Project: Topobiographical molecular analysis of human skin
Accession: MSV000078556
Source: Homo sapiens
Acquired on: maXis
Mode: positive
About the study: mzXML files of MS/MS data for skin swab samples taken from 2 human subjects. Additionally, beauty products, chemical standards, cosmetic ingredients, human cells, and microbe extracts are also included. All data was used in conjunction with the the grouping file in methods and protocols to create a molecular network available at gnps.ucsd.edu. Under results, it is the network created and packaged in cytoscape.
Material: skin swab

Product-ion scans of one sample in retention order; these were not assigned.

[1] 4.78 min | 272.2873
100.0746[1.00]
153.1357[0.39]
254.2469[0.35]
157.0676[0.34]
203.1860[0.34]
101.0808[0.33]
247.0629[0.33]
155.0063[0.30]
158.9595[0.30]
213.1303[0.29]
93.0648[0.28]
252.1640[0.28]
128.0584[0.27]
255.2529[0.27]
262.0334[0.27]
193.0922[0.25]
238.1805[0.25]
104.0669[0.24]

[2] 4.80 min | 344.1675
163.0755[1.00]
105.0334[0.37]
164.0793[0.27]
251.0809[0.18]
155.0688[0.14]
273.0617[0.13]
291.0742[0.10]
111.0450[0.07]
255.0526[0.07]
274.0688[0.06]
95.0857[0.05]
145.0173[0.05]
181.0574[0.05]
319.6584[0.05]
106.0356[0.05]
242.1004[0.05]
285.0293[0.04]
299.0730[0.04]

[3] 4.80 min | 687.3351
315.1528[1.00]
569.1030[1.00]
685.1202[0.96]
333.2000[0.93]
181.0579[0.89]
459.1551[0.89]
533.1403[0.89]
300.1378[0.85]
365.0925[0.85]
369.9407[0.85]
500.9822[0.85]
408.0441[0.81]
137.0298[0.78]
163.8775[0.78]
331.1960[0.78]
607.4589[0.78]
125.0947[0.74]
133.0652[0.74]

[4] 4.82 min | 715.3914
337.1107[1.00]
296.1796[0.97]
123.0815[0.86]
629.0067[0.86]
679.0917[0.86]
713.3800[0.86]
491.7997[0.83]
361.1107[0.79]
530.6963[0.79]
147.1189[0.76]
201.0942[0.76]
229.1193[0.76]
266.0588[0.76]
706.9242[0.72]
315.1563[0.69]
327.1704[0.69]
365.1267[0.69]
373.2444[0.69]

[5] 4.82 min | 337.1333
335.2175[1.00]
115.0534[0.15]
157.0751[0.14]
288.8349[0.14]
195.1031[0.12]
218.9720[0.12]
268.1383[0.12]
279.1423[0.12]
317.0475[0.12]
318.1069[0.12]
106.0374[0.11]
151.1102[0.11]
145.0643[0.11]
178.0051[0.11]
204.8899[0.11]
256.1036[0.11]
311.0473[0.11]
203.0528[0.10]

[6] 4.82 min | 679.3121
365.1356[1.00]
337.1048[0.56]
366.1356[0.24]
335.2198[0.19]
338.1042[0.12]
339.1103[0.07]
677.3688[0.05]

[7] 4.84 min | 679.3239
365.1350[1.00]
337.1046[0.61]
366.1390[0.34]
338.1059[0.09]
367.1423[0.08]

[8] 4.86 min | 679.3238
365.1361[1.00]
337.1049[0.42]
366.1397[0.31]
338.1091[0.14]
367.1402[0.07]
158.1059[0.04]

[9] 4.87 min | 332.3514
149.0597[1.00]
105.0329[0.20]
150.0644[0.12]
270.2803[0.06]

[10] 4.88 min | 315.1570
149.0588[1.00]
105.0329[0.35]
150.0616[0.08]
106.0319[0.07]
286.1111[0.05]
177.1730[0.05]
263.1706[0.05]
297.1726[0.04]
215.0240[0.04]
179.1102[0.04]

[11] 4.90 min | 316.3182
149.0589[1.00]
105.0335[0.21]
150.0607[0.15]
201.1505[0.06]
106.0373[0.05]
165.1014[0.04]
147.1116[0.04]
230.1165[0.04]

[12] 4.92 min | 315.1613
149.0596[1.00]
105.0345[0.18]
150.0631[0.11]
106.0389[0.07]

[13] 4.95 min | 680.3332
365.1353[1.00]
337.1042[0.57]
366.1367[0.32]
338.1072[0.15]
367.1389[0.07]
227.1285[0.05]
462.0953[0.05]
339.1068[0.04]
680.3307[0.04]

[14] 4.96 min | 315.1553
149.0598[1.00]
105.0328[0.19]
150.0627[0.15]

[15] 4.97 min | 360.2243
163.0751[1.00]
105.0328[0.49]
164.0776[0.14]
189.1179[0.08]
106.0354[0.07]
302.1320[0.04]
135.0471[0.04]
185.1173[0.04]

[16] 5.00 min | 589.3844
401.2138[1.00]
227.1278[0.78]
571.3129[0.74]
415.2288[0.63]
383.2089[0.58]
553.3020[0.56]
213.1085[0.35]
402.2228[0.27]
397.2254[0.24]
572.3116[0.24]
125.0963[0.22]
157.0849[0.22]
554.3011[0.22]
535.2830[0.20]
228.1283[0.17]
416.2384[0.17]
510.3795[0.14]
384.2131[0.13]

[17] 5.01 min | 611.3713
365.1303[1.00]
213.1098[0.68]
351.1864[0.50]
609.3179[0.50]
280.1695[0.48]
565.3286[0.48]
577.3900[0.48]
193.0727[0.46]
229.1131[0.46]
416.0655[0.46]
163.0284[0.43]
255.0894[0.39]
267.9916[0.39]
273.0898[0.39]
459.0951[0.39]
467.1860[0.39]
494.1212[0.39]
543.2290[0.39]

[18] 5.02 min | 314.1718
149.0598[1.00]
150.0625[0.21]
105.0331[0.19]
106.0382[0.07]
141.1093[0.05]
306.1366[0.05]
217.2014[0.05]
295.0840[0.05]
295.1208[0.05]
245.0719[0.05]
272.0920[0.05]
125.1013[0.05]
215.0910[0.05]
299.1466[0.05]
146.0453[0.04]
209.0508[0.04]
300.1257[0.04]
304.1119[0.04]

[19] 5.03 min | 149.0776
105.0328[1.00]
106.0373[0.29]
130.0096[0.27]
138.0300[0.19]
132.0054[0.14]
107.9623[0.14]

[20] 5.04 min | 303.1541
113.0586[1.00]
149.0594[0.63]
181.0847[0.53]
202.0540[0.40]
227.1075[0.40]
267.1561[0.38]
153.1357[0.34]
249.1870[0.34]
273.9648[0.34]
137.0565[0.33]
189.1153[0.33]
192.9403[0.33]
237.1057[0.33]
279.1458[0.33]
301.1324[0.33]
187.1219[0.32]
215.0107[0.32]
285.1939[0.32]

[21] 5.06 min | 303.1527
249.1863[1.00]
230.1197[0.74]
153.0078[0.66]
258.1953[0.63]
141.0858[0.61]
211.2046[0.61]
293.1287[0.61]
103.0553[0.58]
195.1032[0.58]
203.0585[0.58]
233.0727[0.58]
265.0222[0.58]
278.0507[0.58]
193.0426[0.55]
251.2084[0.55]
241.1548[0.53]
252.1989[0.53]
217.0815[0.50]

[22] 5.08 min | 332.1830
149.0594[1.00]
105.0326[0.24]
106.0354[0.09]
150.0610[0.08]
295.2191[0.06]
197.0186[0.05]
238.0772[0.05]
288.1429[0.05]
173.1290[0.04]
105.0692[0.04]
149.9784[0.04]

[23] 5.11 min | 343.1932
163.0744[1.00]
105.0327[0.39]
125.0613[0.11]
164.0780[0.11]
129.0565[0.10]
309.2127[0.07]
197.0185[0.06]
103.0512[0.05]
120.9928[0.05]
177.0673[0.05]
145.0093[0.05]
159.1200[0.05]
196.1209[0.05]
234.0085[0.05]
327.2208[0.05]
143.1050[0.04]
212.8866[0.04]
258.9881[0.04]

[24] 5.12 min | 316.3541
149.0591[1.00]
105.0330[0.23]
150.0622[0.15]
300.2893[0.06]
147.1116[0.06]
106.0382[0.06]
163.0690[0.05]
245.1850[0.05]
135.0841[0.05]
294.8226[0.04]
279.0226[0.04]
295.0923[0.04]

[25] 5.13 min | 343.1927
163.0754[1.00]
105.0332[0.40]
164.0793[0.14]
106.0342[0.08]
184.0773[0.05]
258.0385[0.05]
240.2384[0.05]
325.2527[0.05]
163.1122[0.04]
341.2746[0.04]
273.0997[0.04]
125.0612[0.04]
255.1676[0.04]

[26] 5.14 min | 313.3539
149.0588[1.00]
105.0330[0.46]
150.0635[0.14]
268.2639[0.13]
279.2277[0.11]
117.0022[0.06]
139.0738[0.05]
201.0800[0.05]
293.1387[0.05]
129.0570[0.05]
209.0113[0.05]
217.1927[0.05]
148.8555[0.04]
169.1573[0.04]
223.0597[0.04]
294.2733[0.04]
136.1213[0.04]
141.1259[0.04]

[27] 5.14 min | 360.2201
163.0747[1.00]
105.0324[0.30]
164.0787[0.11]
150.0635[0.05]
197.0240[0.05]
301.1306[0.05]
309.1881[0.05]
345.0511[0.05]
245.0574[0.05]
344.9071[0.05]
211.1293[0.04]
217.0784[0.04]
278.1135[0.04]
287.1984[0.04]
106.0353[0.04]

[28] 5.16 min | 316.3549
149.0596[1.00]
105.0335[0.16]
150.0606[0.07]
163.0743[0.07]
279.2339[0.06]
173.1316[0.06]
117.0389[0.05]
106.0377[0.05]
214.1475[0.04]
242.1593[0.04]
223.0723[0.04]
258.1793[0.04]

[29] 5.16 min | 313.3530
149.0595[1.00]
105.0321[0.20]
268.2646[0.14]
269.2661[0.08]
106.0825[0.06]
191.1840[0.06]
149.0998[0.06]
98.9731[0.05]
125.0947[0.05]
147.9763[0.05]
150.0618[0.05]
179.1449[0.05]
215.1233[0.05]
255.1247[0.05]
107.0862[0.05]
217.1401[0.05]
237.0353[0.05]
189.1126[0.05]

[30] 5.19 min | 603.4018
415.2314[1.00]
585.3264[0.56]
227.1272[0.55]
567.3154[0.41]
397.2213[0.35]
365.1350[0.32]
416.2336[0.25]
568.3199[0.23]
586.3322[0.23]
125.0957[0.20]
398.2206[0.14]
171.1026[0.12]
228.1326[0.11]
153.0891[0.10]
111.0791[0.09]
549.3047[0.07]
366.1433[0.07]
417.2438[0.07]

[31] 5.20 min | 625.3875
337.1043[1.00]
338.1101[0.24]
310.2309[0.08]
163.1098[0.06]
143.1074[0.05]
311.2368[0.04]
339.1129[0.04]

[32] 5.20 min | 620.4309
337.1037[1.00]
415.2305[0.20]
416.2338[0.18]
227.1308[0.13]
567.3272[0.08]
585.3272[0.07]
365.1300[0.06]
223.1460[0.06]
603.3410[0.05]
105.0364[0.05]
225.1015[0.05]
338.1131[0.05]
97.1010[0.05]
160.9889[0.05]
274.1853[0.05]
275.0980[0.05]
568.3088[0.05]
331.2903[0.05]

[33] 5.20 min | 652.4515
337.1047[1.00]
365.1358[0.49]
338.1071[0.22]
366.1375[0.12]
339.1182[0.04]
367.1334[0.04]

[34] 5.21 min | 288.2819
106.0871[1.00]
227.1994[0.58]
270.2451[0.13]
107.0877[0.11]
228.1977[0.10]
100.0779[0.08]
183.1723[0.07]
105.0346[0.06]
125.0970[0.06]
193.1928[0.06]
108.0843[0.06]
109.1057[0.06]
187.0676[0.06]
183.1346[0.06]
286.3132[0.06]
138.9848[0.05]
162.1033[0.05]
249.1550[0.05]

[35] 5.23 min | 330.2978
149.0594[1.00]
150.0612[0.18]
105.0327[0.15]
277.2191[0.05]
155.0410[0.05]
177.1229[0.04]
116.0601[0.04]
295.1541[0.04]

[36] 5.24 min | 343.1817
163.0753[1.00]
105.0332[0.65]
164.0795[0.18]
259.2345[0.06]
106.0355[0.05]
138.0488[0.05]
284.0803[0.05]
305.2469[0.05]
180.0802[0.05]
323.1660[0.05]
283.2565[0.05]
179.1103[0.04]
240.2294[0.04]
341.2285[0.04]
107.0400[0.04]

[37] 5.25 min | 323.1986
321.1101[1.00]
321.2033[0.26]
151.0762[0.11]
305.1740[0.09]
131.0831[0.08]
161.0596[0.08]
101.9502[0.08]
133.0652[0.08]
143.0931[0.08]
173.1264[0.08]
176.0845[0.08]
99.0779[0.08]
132.0512[0.08]
160.0518[0.08]
210.9504[0.08]
289.1764[0.08]
290.1882[0.08]
217.0698[0.07]

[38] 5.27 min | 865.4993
155.0696[1.00]
173.0801[0.68]
217.1062[0.29]
111.0459[0.15]
821.3835[0.14]
199.0958[0.13]
156.0756[0.09]
221.1192[0.09]
112.0494[0.08]
291.1306[0.07]
433.2005[0.07]
137.0602[0.07]
174.0878[0.07]
327.8218[0.06]
343.0490[0.06]
353.1570[0.06]
555.3005[0.06]
585.7335[0.06]

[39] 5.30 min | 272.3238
199.1198[1.00]
195.0976[0.77]
196.0318[0.77]
196.1209[0.77]
170.0636[0.74]
251.0161[0.74]
225.2237[0.71]
244.0936[0.71]
168.1426[0.68]
218.1931[0.68]
105.0345[0.65]
122.1041[0.65]
127.0771[0.61]
129.0232[0.61]
200.9222[0.61]
211.9796[0.61]

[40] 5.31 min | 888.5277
233.1637[1.00]
337.0252[0.93]
376.0999[0.90]
456.4199[0.79]
629.4357[0.79]
291.2050[0.76]
701.2267[0.76]
781.3334[0.76]
117.0819[0.72]
269.0931[0.69]
385.0984[0.69]
411.1263[0.69]
424.9141[0.69]
523.3206[0.69]
643.3940[0.69]
121.1000[0.66]
202.1302[0.66]
337.1076[0.66]

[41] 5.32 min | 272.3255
209.0659[1.00]
257.2471[0.97]
152.0477[0.81]
256.1163[0.75]
121.0999[0.72]
179.1448[0.72]
235.2047[0.69]
144.9829[0.63]
238.1108[0.59]
239.1212[0.59]

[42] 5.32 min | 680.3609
365.1355[1.00]
337.1043[0.61]
366.1382[0.22]
338.1060[0.15]
367.1423[0.05]

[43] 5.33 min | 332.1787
149.0599[1.00]
105.0333[0.40]
150.0627[0.10]
149.0894[0.05]
141.0220[0.05]
106.0403[0.05]
225.1521[0.05]
106.0885[0.04]
155.1102[0.04]
151.0661[0.04]
193.1944[0.04]
248.1327[0.04]
330.1186[0.04]

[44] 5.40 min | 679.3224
365.1353[1.00]
337.1053[0.38]
366.1388[0.17]
338.1105[0.13]

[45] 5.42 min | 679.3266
365.1353[1.00]
337.1053[0.70]
366.1383[0.22]
338.1061[0.16]
367.1419[0.10]
496.0905[0.04]

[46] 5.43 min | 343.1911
163.0748[1.00]
105.0337[0.51]
164.0791[0.18]
105.0529[0.10]
254.2104[0.09]
179.0039[0.05]
281.0524[0.05]
199.1311[0.04]
225.1015[0.04]
159.0473[0.04]
210.1224[0.04]
222.1403[0.04]
267.0587[0.04]
98.0062[0.04]
154.1313[0.04]
164.1067[0.04]
165.0825[0.04]
310.2135[0.04]

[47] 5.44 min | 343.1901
163.0753[1.00]
105.0336[0.42]
164.0767[0.15]
240.2234[0.07]
119.0869[0.05]
343.1927[0.05]
121.1001[0.04]
225.0927[0.04]
107.0492[0.04]
149.1007[0.04]
106.0343[0.04]
341.1920[0.04]

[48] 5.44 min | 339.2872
337.1053[1.00]

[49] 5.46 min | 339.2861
337.1039[1.00]
163.0748[0.07]

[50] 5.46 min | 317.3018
149.0591[1.00]
105.0334[0.49]
150.0630[0.23]
299.2569[0.15]
125.1303[0.08]
193.1614[0.08]
191.0808[0.07]
281.2458[0.07]
253.2549[0.06]
252.9067[0.05]
111.1190[0.05]
306.1126[0.05]
289.1968[0.05]
106.0368[0.05]
155.1153[0.05]
171.1024[0.05]
229.0713[0.05]
270.2654[0.05]

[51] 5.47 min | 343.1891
163.0740[1.00]
105.0329[0.34]
164.0791[0.22]
106.0365[0.05]

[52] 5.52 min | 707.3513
365.1352[1.00]
366.1384[0.38]
107.0840[0.13]
367.2076[0.09]
111.0812[0.08]
175.0412[0.08]
481.2179[0.08]
246.1947[0.08]
414.2078[0.08]
297.2172[0.07]
368.1569[0.07]
109.1015[0.07]
310.1881[0.07]
376.1769[0.07]
551.2548[0.07]
105.0691[0.07]
119.0824[0.07]
155.1003[0.07]

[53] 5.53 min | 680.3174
365.1356[1.00]
337.1048[0.55]
366.1390[0.25]
338.1076[0.13]

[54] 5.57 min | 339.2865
337.1047[1.00]
105.0338[0.07]
163.0715[0.04]

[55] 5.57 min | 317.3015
149.0600[1.00]
105.0336[0.33]
150.0629[0.17]
106.0364[0.13]
111.1169[0.08]
216.1423[0.07]
127.1063[0.07]
150.1391[0.07]
211.1671[0.07]
299.2720[0.07]
109.1058[0.06]
157.0877[0.06]
183.1454[0.06]
286.1821[0.06]
167.1439[0.06]
245.2294[0.06]
259.1002[0.06]
264.2395[0.06]

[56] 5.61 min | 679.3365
365.1348[1.00]
337.1046[0.49]
366.1391[0.28]
338.1060[0.08]
367.1375[0.06]
339.1119[0.06]

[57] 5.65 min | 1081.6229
155.0708[1.00]
217.1069[0.38]
338.0992[0.29]
629.2462[0.25]
156.0762[0.23]
906.5536[0.22]
149.0957[0.21]
127.0659[0.21]
293.1728[0.21]
1078.4790[0.21]
883.1922[0.20]
168.0807[0.19]
173.0833[0.19]
174.0799[0.19]
181.0820[0.19]
389.1903[0.19]
471.3470[0.19]
501.0535[0.19]

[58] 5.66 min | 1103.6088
1100.5452[1.00]
1103.6139[0.68]
1100.4497[0.65]
155.0674[0.62]
365.1356[0.60]
1101.4392[0.47]
513.6191[0.43]
855.1109[0.42]
1038.6914[0.42]
231.1190[0.40]
325.1919[0.40]
460.4384[0.40]
510.3980[0.40]
156.0700[0.38]
742.1733[0.38]
818.3180[0.38]
1046.7358[0.38]
269.1486[0.37]

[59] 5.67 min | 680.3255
365.1353[1.00]
337.1034[0.60]
366.1393[0.26]
338.1073[0.11]

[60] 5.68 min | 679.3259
365.1356[1.00]
337.1040[0.41]
366.1391[0.23]
338.1077[0.11]

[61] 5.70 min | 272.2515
183.1745[1.00]
184.1785[0.46]
109.0995[0.36]
90.0564[0.22]
123.1180[0.16]
110.1035[0.15]
231.0947[0.14]
251.1245[0.12]
254.2062[0.12]
91.0580[0.11]
185.1823[0.10]
89.9609[0.10]
97.1006[0.09]
175.0281[0.09]
212.0403[0.09]
249.0637[0.09]
219.2074[0.09]
253.0392[0.09]

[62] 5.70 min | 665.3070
351.1189[1.00]
337.1064[0.87]
338.1097[0.24]
352.1241[0.20]
295.0617[0.09]
351.2239[0.09]
351.8949[0.09]
529.2910[0.09]
646.4687[0.09]
309.2370[0.08]
408.1564[0.08]
240.0968[0.08]
365.1342[0.08]
381.2493[0.08]
393.2130[0.08]
163.1478[0.08]
302.1665[0.08]
603.3691[0.08]

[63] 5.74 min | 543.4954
272.2205[1.00]
273.2256[0.33]
337.1028[0.25]
467.3066[0.09]
480.4754[0.07]
509.9997[0.07]
271.8068[0.07]
143.1002[0.07]
147.9980[0.07]
194.1129[0.07]
463.3695[0.07]
90.0533[0.06]
107.0861[0.06]
191.1741[0.06]
274.2276[0.06]
299.2567[0.06]
361.2429[0.06]
395.4872[0.06]

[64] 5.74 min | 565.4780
294.2034[1.00]
563.3478[0.14]
337.1041[0.12]
272.2199[0.12]
295.2074[0.10]
399.7172[0.10]
247.1565[0.09]
365.1387[0.09]
167.1066[0.08]
161.1326[0.08]
382.7181[0.08]
462.1933[0.08]
366.1302[0.08]
197.1384[0.07]
233.1393[0.07]
133.0995[0.07]
206.9726[0.07]
297.1418[0.07]

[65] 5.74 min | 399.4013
296.2949[1.00]
297.2944[0.24]
298.3027[0.08]
328.1789[0.06]
346.1895[0.06]
296.2274[0.05]
149.0665[0.05]
369.6768[0.05]
209.0803[0.05]
121.0649[0.05]
217.0901[0.05]
248.0575[0.05]
263.1286[0.05]
381.1639[0.05]
105.0304[0.04]
282.1666[0.04]
353.1379[0.04]
324.2423[0.04]

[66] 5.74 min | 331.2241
149.0592[1.00]
105.0335[0.22]
150.0615[0.12]
300.2032[0.07]

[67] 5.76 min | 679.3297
365.1355[1.00]
337.1037[0.69]
366.1421[0.27]
338.1101[0.16]
367.1430[0.06]
337.1909[0.04]

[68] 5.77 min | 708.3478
365.1358[1.00]
366.1394[0.53]
367.1395[0.17]
227.0594[0.08]
671.2082[0.08]
367.1772[0.08]
376.3891[0.08]
443.2552[0.08]
237.1536[0.07]
705.3761[0.07]
149.0520[0.07]
323.1693[0.07]
642.2446[0.07]
157.0975[0.07]
319.1928[0.07]
340.6886[0.07]
462.3045[0.07]
243.0944[0.06]

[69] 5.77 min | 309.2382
291.1949[1.00]
292.2013[0.19]
166.0942[0.16]
165.0905[0.14]
293.2000[0.14]
245.1908[0.14]
153.0900[0.12]
263.2039[0.11]
307.1871[0.11]
107.0841[0.11]
205.1575[0.11]
135.0826[0.11]
194.1241[0.10]
209.0603[0.09]
229.0321[0.09]
171.1205[0.08]
211.1236[0.08]
213.0781[0.08]

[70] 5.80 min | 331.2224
149.0594[1.00]
105.0326[0.20]
150.0641[0.11]
289.1565[0.07]
249.2207[0.07]
163.0716[0.06]
99.1036[0.06]
164.0795[0.04]
140.9158[0.04]
291.1643[0.04]

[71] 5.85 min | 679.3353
365.1353[1.00]
337.1044[0.53]
366.1383[0.26]
338.1062[0.08]
367.1379[0.07]

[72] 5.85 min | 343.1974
163.0739[1.00]
105.0334[0.56]
164.0796[0.20]
304.9340[0.09]
240.2322[0.07]
283.1223[0.07]
326.0598[0.07]
248.8345[0.06]
278.1266[0.06]
145.1025[0.06]
235.9404[0.06]
266.1007[0.06]
336.1239[0.06]
271.1711[0.05]
341.0885[0.05]
106.0373[0.05]
153.0593[0.05]
163.1401[0.05]

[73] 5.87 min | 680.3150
365.1357[1.00]
337.1038[0.42]
366.1377[0.21]
338.1092[0.08]
367.1438[0.05]

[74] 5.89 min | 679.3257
365.1354[1.00]
337.1038[0.70]
366.1386[0.25]
338.1082[0.17]
